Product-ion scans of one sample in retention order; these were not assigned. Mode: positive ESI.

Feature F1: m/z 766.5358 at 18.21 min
95.0860 (5%) / 121.1020 (4%) / 133.0869 (5%) / 135.1176 (4%) / 146.9827 (98%) / 184.0744 (100%) / 247.2066 (3%) / 339.2901 (6%) / 340.2941 (8%) / 341.2989 (6%) / 561.4913 (37%) / 583.4731 (83%) / 624.5101 (3%) / 625.5137 (25%) / 707.4662 (25%) / 766.5443 (8%)

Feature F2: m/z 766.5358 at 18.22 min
184.0431 (5%) / 583.4906 (19%) / 623.5114 (7%) / 624.6612 (15%) / 625.5397 (80%) / 707.4483 (100%) / 749.5222 (5%)

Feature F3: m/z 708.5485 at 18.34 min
184.0746 (100%) / 185.0782 (27%) / 186.0790 (12%)

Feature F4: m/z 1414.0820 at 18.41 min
706.4786 (58%) / 707.5095 (100%) / 708.5068 (57%) / 720.5034 (8%) / 721.5006 (15%) / 722.5021 (8%) / 890.5835 (4%) / 891.5588 (4%) / 1355.0219 (5%)

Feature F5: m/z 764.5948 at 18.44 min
184.0338 (28%) / 579.6541 (9%) / 623.5493 (100%) / 706.5461 (47%) / 746.6180 (15%)

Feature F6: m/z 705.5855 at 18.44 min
184.0745 (100%) / 185.0781 (27%) / 186.0792 (13%)

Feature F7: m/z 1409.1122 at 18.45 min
702.9346 (8%) / 703.6111 (67%) / 706.4678 (96%) / 717.5950 (4%) / 720.5446 (10%) / 889.0283 (26%) / 889.6388 (100%)

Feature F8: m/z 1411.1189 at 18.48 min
686.6923 (5%) / 703.6226 (43%) / 704.6356 (82%) / 705.6956 (40%) / 706.6638 (49%) / 707.6385 (82%) / 708.6151 (43%) / 718.7913 (5%) / 720.8051 (4%) / 721.6287 (12%) / 722.5958 (9%) / 811.7310 (3%) / 831.6689 (4%) / 887.8613 (4%) / 889.5969 (60%) / 890.7043 (100%) / 891.6578 (84%)

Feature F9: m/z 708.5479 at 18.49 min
184.0747 (100%) / 185.0783 (27%) / 186.0791 (12%)

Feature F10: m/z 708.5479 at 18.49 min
184.0351 (100%) / 185.0368 (32%) / 186.0197 (15%)

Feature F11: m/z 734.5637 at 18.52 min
184.0253 (100%) / 185.0175 (26%) / 186.0390 (12%)

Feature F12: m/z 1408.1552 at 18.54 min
686.6177 (4%) / 702.9546 (6%) / 703.6288 (46%) / 704.6614 (100%) / 705.6309 (49%) / 886.5966 (45%) / 887.6667 (51%) / 888.7228 (46%)

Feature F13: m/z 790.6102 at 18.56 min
184.0205 (47%) / 524.3541 (4%) / 591.5969 (6%) / 603.6289 (3%) / 604.7847 (6%) / 605.5500 (41%) / 610.6305 (14%) / 617.7043 (4%) / 628.6709 (3%) / 649.5027 (100%) / 731.2803 (4%) / 732.5332 (53%)

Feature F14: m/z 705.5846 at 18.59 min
184.0743 (100%) / 185.0779 (28%) / 186.0786 (11%)

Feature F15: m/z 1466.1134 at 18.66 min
732.5594 (68%) / 733.5691 (100%) / 734.5472 (57%) / 746.5709 (9%) / 747.5615 (13%) / 748.5601 (8%) / 916.6071 (7%) / 917.6117 (4%) / 1407.0730 (5%)

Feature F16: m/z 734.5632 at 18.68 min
184.0172 (100%) / 185.0470 (31%) / 186.0327 (11%)

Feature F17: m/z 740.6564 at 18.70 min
184.0596 (100%) / 185.0607 (29%) / 186.0661 (12%) / 599.5754 (5%) / 722.6959 (17%)

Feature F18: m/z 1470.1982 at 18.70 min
720.6517 (3%) / 732.5287 (82%) / 733.5447 (74%) / 738.5687 (59%) / 739.6168 (55%) / 746.5583 (8%) / 747.6484 (7%) / 752.6511 (3%) / 915.4991 (97%) / 916.5758 (100%)

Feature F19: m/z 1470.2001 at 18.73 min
732.5718 (79%) / 733.6825 (3%) / 738.5980 (59%) / 746.5719 (9%) / 915.5648 (100%) / 916.3826 (4%)

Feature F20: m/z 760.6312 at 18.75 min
146.9827 (13%) / 184.0744 (78%) / 185.0780 (18%) / 186.0788 (7%) / 577.5663 (100%) / 701.5595 (54%) / 760.6348 (5%)

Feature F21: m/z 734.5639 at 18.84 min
184.0639 (100%) / 185.0575 (27%) / 186.0832 (13%) / 350.3068 (3%) / 482.4736 (3%)

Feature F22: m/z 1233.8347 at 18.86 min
415.2171 (41%) / 425.2717 (17%) / 696.6012 (25%) / 755.8953 (29%) / 756.6902 (9%) / 760.7676 (7%) / 780.5461 (48%) / 804.2347 (21%) / 804.8499 (54%) / 805.5831 (59%) / 855.8672 (100%) / 894.2886 (47%) / 927.7415 (5%) / 942.7595 (24%) / 950.6827 (47%) / 984.7250 (29%) / 1045.5178 (42%) / 1064.4547 (6%) / 1116.7644 (12%) / 1176.7480 (54%) / 1197.9053 (35%) / 1210.6016 (15%)

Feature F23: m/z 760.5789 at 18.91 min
184.0287 (100%) / 185.0259 (25%) / 186.0309 (11%) / 701.5966 (7%)

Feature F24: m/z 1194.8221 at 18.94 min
563.2932 (20%) / 619.3483 (27%) / 675.4382 (46%) / 727.5934 (10%) / 728.6943 (19%) / 729.3386 (55%) / 731.4894 (63%) / 784.5630 (46%) / 785.4067 (57%) / 787.5353 (12%) / 840.9141 (100%) / 843.5428 (11%) / 895.8671 (9%) / 897.2299 (42%) / 899.5905 (13%) / 953.3819 (10%)

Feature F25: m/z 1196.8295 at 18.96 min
205.1239 (7%) / 219.1756 (52%) / 220.1789 (25%) / 415.1755 (10%) / 416.1818 (10%) / 528.3035 (7%) / 563.2302 (73%) / 564.2341 (100%) / 565.2363 (44%) / 619.2938 (31%) / 620.2972 (60%) / 621.2997 (35%) / 675.3572 (25%) / 676.3597 (62%) / 677.3627 (42%) / 712.2865 (8%) / 730.2965 (14%) / 731.3016 (9%) / 731.4216 (28%) / 732.4222 (65%) / 733.4257 (54%) / 787.4853 (8%) / 788.4847 (24%) / 789.4876 (26%) / 844.5499 (25%) / 845.5520 (25%) / 900.6129 (15%) / 901.6158 (32%)

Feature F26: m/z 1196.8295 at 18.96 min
563.1755 (15%) / 564.1816 (20%) / 619.2554 (20%) / 620.3052 (23%) / 675.3729 (24%) / 676.3889 (41%) / 677.3514 (18%) / 729.0933 (59%) / 730.1924 (63%) / 731.2988 (59%) / 732.3991 (65%) / 733.3937 (24%) / 783.9987 (14%) / 784.6992 (17%) / 785.4264 (72%) / 786.3538 (77%) / 787.2783 (40%) / 788.3129 (15%) / 840.7925 (41%) / 841.4757 (31%) / 842.3080 (100%) / 843.3666 (44%) / 844.5605 (13%) / 896.6182 (14%) / 897.3878 (26%) / 898.2924 (48%) / 899.3752 (21%) / 900.6124 (14%)

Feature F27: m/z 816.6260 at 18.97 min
184.1159 (6%) / 504.5045 (3%) / 629.5567 (4%) / 631.4944 (29%) / 675.5765 (15%) / 756.7432 (10%) / 757.7906 (23%) / 758.5974 (100%) / 770.6711 (3%) / 772.6146 (4%)

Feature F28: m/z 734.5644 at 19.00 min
184.0119 (100%) / 185.0252 (29%) / 186.0334 (12%)

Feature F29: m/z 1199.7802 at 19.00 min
732.4698 (4%) / 733.4738 (4%) / 787.5228 (4%) / 788.5728 (6%) / 844.5268 (7%) / 899.7328 (12%) / 900.6764 (8%) / 921.7246 (100%) / 922.7175 (54%)

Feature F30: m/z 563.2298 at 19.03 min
149.0653 (20%) / 159.1186 (22%) / 161.0735 (7%) / 171.0732 (16%) / 185.1680 (4%) / 187.0901 (3%) / 189.1411 (8%) / 201.1288 (22%) / 213.1045 (17%) / 219.1456 (8%) / 231.1304 (34%) / 249.1604 (38%) / 297.1727 (6%) / 307.1704 (4%) / 349.1928 (8%) / 367.2097 (7%) / 379.2015 (18%) / 397.2399 (31%) / 415.2583 (15%) / 457.2614 (100%)

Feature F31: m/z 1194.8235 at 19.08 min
563.2589 (22%) / 619.3118 (28%) / 675.3715 (43%) / 726.8375 (4%) / 727.7625 (8%) / 728.6555 (22%) / 729.3109 (58%) / 731.4352 (69%) / 783.2656 (4%) / 783.8989 (10%) / 785.0868 (100%) / 786.0864 (5%) / 787.4356 (14%) / 838.3499 (4%) / 839.2225 (6%) / 839.9370 (11%) / 841.1275 (93%) / 842.2474 (5%) / 843.5616 (11%) / 895.2980 (4%) / 896.0547 (6%) / 897.1614 (47%) / 899.6205 (12%) / 952.3538 (3%) / 953.3317 (10%)

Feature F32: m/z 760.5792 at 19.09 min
184.0426 (100%) / 185.0483 (25%) / 186.0489 (9%) / 701.7089 (11%)

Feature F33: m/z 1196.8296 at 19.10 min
168.9807 (9%) / 219.1752 (68%) / 220.1790 (35%) / 275.8465 (9%) / 472.2466 (12%) / 528.3029 (13%) / 551.4522 (9%) / 563.2324 (69%) / 564.2352 (100%) / 565.2372 (41%) / 619.2952 (30%) / 620.2982 (74%) / 621.3023 (41%) / 675.3571 (37%) / 676.3588 (77%) / 677.3581 (35%) / 730.2990 (24%) / 731.4116 (32%) / 732.4218 (77%) / 733.4245 (61%) / 768.3657 (14%) / 788.4807 (35%) / 789.4943 (27%) / 844.5546 (16%) / 845.5487 (31%) / 900.6173 (15%) / 901.6202 (35%) / 1080.4617 (12%)

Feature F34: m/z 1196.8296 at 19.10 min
563.2527 (16%) / 564.3231 (23%) / 619.3128 (17%) / 620.3676 (28%) / 675.4385 (34%) / 676.4146 (55%) / 677.4202 (29%) / 728.1175 (15%) / 729.1804 (69%) / 730.3262 (84%) / 731.3860 (70%) / 732.5167 (76%) / 733.4854 (45%) / 784.6586 (27%) / 785.5958 (84%) / 786.5087 (98%) / 787.4045 (42%) / 788.5054 (21%) / 840.6807 (41%) / 841.4712 (45%) / 842.2908 (100%) / 843.2891 (65%) / 897.4433 (42%) / 898.3900 (55%) / 899.4420 (36%) / 900.6692 (17%) / 901.6636 (15%) / 954.6854 (14%)

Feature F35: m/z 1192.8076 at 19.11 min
259.1834 (100%) / 689.3011 (13%) / 731.4728 (8%) / 745.3527 (17%) / 783.3146 (13%) / 785.6361 (14%) / 787.6890 (9%) / 801.4739 (7%) / 839.2542 (19%) / 841.6406 (27%) / 843.6453 (14%) / 895.3232 (13%) / 897.6821 (28%) / 899.7395 (18%) / 933.6582 (10%) / 950.4550 (8%) / 951.4563 (49%) / 989.6650 (80%) / 1005.9026 (20%) / 1007.0659 (59%) / 1007.6812 (64%) / 1045.7122 (61%) / 1061.8529 (8%) / 1062.6050 (11%) / 1063.5177 (44%) / 1101.7863 (20%) / 1118.6832 (9%) / 1119.6777 (11%)

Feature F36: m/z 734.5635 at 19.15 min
184.0258 (100%) / 185.0162 (25%) / 186.0197 (11%) / 734.5654 (9%)

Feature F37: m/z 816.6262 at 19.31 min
95.0859 (6%) / 109.1019 (4%) / 123.1172 (5%) / 135.1175 (4%) / 137.1335 (4%) / 146.9824 (8%) / 184.0744 (100%) / 265.2539 (4%) / 293.2862 (4%) / 631.5703 (66%) / 633.4990 (3%) / 675.5405 (12%) / 757.5054 (6%)

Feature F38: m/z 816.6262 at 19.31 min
184.1459 (4%) / 631.6028 (100%) / 675.6834 (14%) / 756.5654 (7%) / 757.5723 (10%) / 758.6088 (14%)

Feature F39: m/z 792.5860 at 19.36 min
183.9939 (100%) / 185.0102 (21%) / 186.0085 (4%) / 550.4044 (4%) / 551.3500 (12%) / 552.4252 (4%) / 733.5144 (13%)

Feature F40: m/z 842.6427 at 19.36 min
146.9825 (14%) / 167.9822 (5%) / 184.0742 (77%) / 219.1759 (6%) / 637.5266 (9%) / 657.5906 (8%) / 659.5040 (35%) / 701.5613 (8%) / 708.2953 (3%) / 717.4628 (5%) / 760.4894 (100%) / 783.5027 (4%) / 784.5009 (7%) / 810.5109 (4%) / 815.0065 (4%) / 817.0670 (3%)

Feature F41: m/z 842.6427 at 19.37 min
184.0970 (4%) / 657.4843 (28%) / 659.6529 (8%) / 701.6778 (32%) / 760.5408 (77%) / 761.6491 (6%) / 781.8816 (3%) / 783.4534 (63%) / 784.6209 (100%) / 785.5275 (4%) / 799.7435 (3%)

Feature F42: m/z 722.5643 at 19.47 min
184.0745 (100%) / 185.0781 (28%) / 186.0788 (11%) / 722.5620 (5%)

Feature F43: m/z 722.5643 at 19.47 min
184.0303 (100%) / 185.0219 (28%) / 186.0062 (13%) / 598.5021 (11%) / 705.4974 (5%)

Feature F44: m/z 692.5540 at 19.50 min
184.0744 (100%) / 185.0780 (26%) / 186.0787 (11%) / 692.5599 (10%)

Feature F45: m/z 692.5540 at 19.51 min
184.0424 (100%) / 185.0562 (29%) / 186.0535 (12%) / 451.4562 (4%) / 452.4056 (3%)

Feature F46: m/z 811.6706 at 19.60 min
184.0395 (22%) / 185.0818 (4%) / 186.1476 (5%) / 208.0256 (4%) / 463.1243 (5%) / 506.3675 (4%) / 528.3550 (12%) / 529.3331 (5%) / 530.4118 (4%) / 626.5156 (3%) / 714.6029 (12%) / 724.6713 (4%) / 725.5997 (4%) / 752.8124 (14%) / 753.6235 (100%) / 768.4730 (5%) / 776.5458 (6%) / 793.8480 (4%) / 794.5978 (7%)

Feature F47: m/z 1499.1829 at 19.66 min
746.4953 (100%) / 747.4900 (4%) / 752.6019 (8%) / 753.5632 (93%) / 760.5353 (13%) / 767.6277 (14%) / 929.6595 (5%) / 936.6760 (6%) / 1440.0133 (6%)

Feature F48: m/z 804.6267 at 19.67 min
183.9732 (8%) / 420.1376 (4%) / 605.5781 (78%) / 619.5261 (98%) / 631.7384 (8%) / 663.5660 (22%) / 745.3762 (16%) / 746.5746 (100%) / 761.4055 (9%)

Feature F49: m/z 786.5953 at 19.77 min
184.0753 (100%) / 185.0650 (23%) / 186.0958 (6%) / 504.3433 (5%) / 726.4479 (3%) / 727.6011 (6%) / 743.5343 (6%) / 786.5991 (21%)

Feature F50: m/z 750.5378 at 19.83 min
267.3168 (4%) / 364.3142 (86%) / 365.3201 (100%) / 366.3182 (49%) / 385.2943 (22%) / 386.3289 (44%) / 387.3029 (36%) / 609.5577 (4%) / 732.5453 (44%)

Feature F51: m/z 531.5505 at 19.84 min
105.0015 (4%) / 259.3140 (12%) / 271.3143 (100%) / 289.3256 (22%)

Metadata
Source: Homo sapiens
Mass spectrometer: LTQ Orbitrap Velos
Sample: strain: HEK293T; material: cells; treatment: viral protein NSP6 plasmid; time: 48 h
Project: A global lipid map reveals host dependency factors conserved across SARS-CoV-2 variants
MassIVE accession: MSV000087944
